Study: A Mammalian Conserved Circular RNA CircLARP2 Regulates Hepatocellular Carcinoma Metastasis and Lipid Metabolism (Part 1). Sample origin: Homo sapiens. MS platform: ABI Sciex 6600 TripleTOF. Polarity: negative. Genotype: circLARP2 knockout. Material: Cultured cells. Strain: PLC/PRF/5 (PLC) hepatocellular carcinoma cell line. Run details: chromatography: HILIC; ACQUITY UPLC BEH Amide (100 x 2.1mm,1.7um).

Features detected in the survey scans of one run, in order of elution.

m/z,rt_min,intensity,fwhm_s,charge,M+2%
1478.0267,9.79,4.6e5,5,1,-
1493.1042,9.79,3.7e5,6,-,-
491.3615,9.79,1.5e5,7,-,-
1530.0947,9.80,6.5e5,4,1,-
1454.0243,9.80,5.7e5,7,1,-
1430.0321,9.80,4.0e5,7,-,-
1526.1244,9.80,3.6e5,5,-,-
904.5705,9.82,4.9e5,7,1,-
1504.0421,9.82,4.7e5,4,1,-
1595.1480,9.82,4.5e5,14,1,-
1404.0323,9.82,3.1e5,6,1,-
1520.1265,9.82,2.5e5,15,-,-
752.5269,9.82,1.9e5,10,-,-
1556.1159,9.83,7.7e5,6,-,-
744.5503,9.83,3.3e5,7,-,-
851.5622,9.83,2.9e5,13,-,-
1622.1644,9.83,2.6e5,9,-,-
848.5473,9.83,2.4e5,9,-,-
714.1590,9.83,2.3e5,7,-,-
1569.1323,9.83,1.9e5,12,-,-
684.5001,9.83,1.9e5,8,-,-
1603.0897,9.83,1.9e5,5,-,-
844.4683,9.83,1.8e5,7,-,-
1551.1197,9.83,1.7e5,9,-,-
782.4977,9.85,9.5e5,8,1,17
849.5526,9.85,9.1e5,9,-,-
955.5553,9.85,3.0e5,9,-,-
1434.0577,9.85,2.9e5,7,1,-
1221.7867,9.87,6.5e5,6,1,34
1530.0622,9.87,6.3e5,4,1,-
1484.0743,9.87,4.4e5,7,1,50
920.6350,9.87,4.2e5,6,1,-
930.5862,9.87,3.0e5,6,1,-
867.5977,9.87,2.9e5,11,-,-
894.4862,9.87,2.2e5,6,-,-
714.8508,9.87,1.8e5,6,-,-
1582.1375,9.88,5.2e5,14,1,-
1299.7832,9.88,4.9e5,7,1,44
764.9057,9.88,3.0e5,7,-,-
556.4961,9.88,2.6e5,5,-,-
